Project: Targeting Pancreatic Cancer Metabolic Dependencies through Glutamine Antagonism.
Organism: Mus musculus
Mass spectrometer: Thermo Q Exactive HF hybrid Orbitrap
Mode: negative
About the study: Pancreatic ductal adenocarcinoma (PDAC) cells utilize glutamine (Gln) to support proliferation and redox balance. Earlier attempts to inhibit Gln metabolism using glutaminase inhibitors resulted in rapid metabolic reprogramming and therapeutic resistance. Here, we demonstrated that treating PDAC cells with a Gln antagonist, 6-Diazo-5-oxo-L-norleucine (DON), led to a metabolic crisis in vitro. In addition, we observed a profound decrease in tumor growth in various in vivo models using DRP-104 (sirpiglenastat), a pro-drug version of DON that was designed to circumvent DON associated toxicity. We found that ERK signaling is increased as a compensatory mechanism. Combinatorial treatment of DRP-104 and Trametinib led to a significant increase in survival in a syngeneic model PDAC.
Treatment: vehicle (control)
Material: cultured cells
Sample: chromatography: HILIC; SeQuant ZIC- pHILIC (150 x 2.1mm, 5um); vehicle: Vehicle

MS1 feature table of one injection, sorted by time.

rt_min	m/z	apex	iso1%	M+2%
11.62	123.8759	3.1e4	-	-
11.62	307.9750	2.6e4	-	-
11.64	78.0311	7.2e4	-	-
11.64	116.9331	6.2e4	-	-
11.64	195.0006	5.5e4	-	-
11.64	78.0651	3.5e4	-	-
11.64	187.0716	3.2e4	-	-
11.66	79.9562	1.6e5	-	-
11.66	78.0540	5.6e4	-	-
11.66	116.0339	4.6e4	-	-
11.66	125.0054	4.2e4	-	-
11.66	578.0858	3.7e4	-	-
11.66	163.9990	3.5e4	-	-
11.68	161.0555	1.5e5	-	-
11.68	306.1774	9.7e4	-	-
11.68	121.9417	8.9e4	-	-
11.68	335.0940	6.4e4	-	-
11.68	475.0536	5.5e4	-	-
11.68	249.0212	3.4e4	-	-
11.68	205.0707	2.7e4	-	-
11.71	94.9965	9.4e4	-	-
11.71	113.0341	6.6e4	-	-
11.71	297.9720	6.4e4	-	-
11.71	78.0308	5.2e4	-	-
11.71	166.0928	2.7e4	-	-
11.71	116.0705	2.6e4	-	-
11.73	303.2324	2.7e4	-	-
11.75	113.0345	7.3e4	-	-
11.75	78.0302	6.2e4	-	-
11.75	78.0415	5.4e4	-	-
11.75	112.9842	3.4e4	-	-
11.77	293.0416	1.8e5	-	-
11.77	123.9807	1.6e5	-	-
11.77	295.0926	1.4e5	-	-
11.77	378.0962	7.3e4	28	-
11.77	315.0234	4.9e4	-	-
11.80	127.8964	5.6e4	-	-
11.80	91.0052	4.0e4	-	-
11.80	497.0916	4.0e4	-	-
11.80	374.1558	2.8e4	-	-
11.82	152.0243	1.5e5	-	-
11.82	129.0310	1.2e5	-	-
11.82	304.1143	1.2e5	15	-
11.82	102.0359	1.0e5	-	-
11.82	121.9199	8.0e4	-	-
11.82	78.0307	7.6e4	-	-
11.82	78.0538	7.0e4	-	-
11.82	487.7673	5.4e4	-	-
11.82	151.0558	5.3e4	-	-
11.82	147.0153	5.1e4	-	-
11.82	114.9004	4.0e4	-	-
11.82	157.1224	3.9e4	-	-
11.82	78.0655	3.3e4	-	-
11.82	84.0078	3.2e4	-	-
11.84	152.0928	1.5e5	-	-
11.84	337.0618	1.4e5	9	-
11.84	78.0417	6.4e4	-	-
11.84	145.6282	4.8e4	-	-
11.84	146.4632	4.6e4	-	-
11.84	487.7537	4.3e4	-	-
11.84	325.1838	4.1e4	28	-
11.84	343.0758	3.8e4	-	-
11.84	147.0742	3.4e4	-	-
11.84	423.0283	3.0e4	-	-
11.84	106.0681	2.7e4	-	-
11.87	321.0938	1.2e5	-	-
11.87	305.9814	1.1e5	-	-
11.87	121.9638	8.6e4	-	-
11.87	78.0314	8.0e4	-	-
11.87	78.0424	7.2e4	-	-
11.87	103.0517	6.9e4	-	-
11.87	121.9430	6.2e4	-	-
11.87	468.1274	5.5e4	-	-
11.87	121.9208	5.0e4	-	-
11.87	78.9710	3.4e4	-	-
11.87	247.0925	3.1e4	-	-
11.87	331.0539	3.0e4	-	-
11.87	253.0492	2.9e4	-	-
11.87	326.9057	2.6e4	-	-
11.87	440.0502	2.6e4	-	-
11.89	280.0194	9.8e4	-	-
11.89	121.9628	7.5e4	-	-
11.89	357.1323	5.8e4	-	-
11.89	133.0507	5.5e4	-	-
11.89	359.0438	4.2e4	-	-
11.89	281.9830	3.5e4	-	-
11.89	337.0767	3.2e4	-	-
11.89	78.0197	3.0e4	-	-
11.89	129.0181	2.8e4	-	-
11.89	322.0721	2.8e4	-	-
11.89	320.0099	2.7e4	-	-
11.89	78.0475	2.6e4	-	-
11.91	128.0600	1.6e5	-	-
11.91	266.9389	1.3e5	-	-
11.91	188.0667	1.1e5	-	-
11.91	102.0732	1.1e5	-	-
11.91	121.9408	9.0e4	-	-
11.91	121.9183	7.6e4	-	-
11.91	78.0534	7.4e4	-	-
11.91	147.0799	5.5e4	-	-
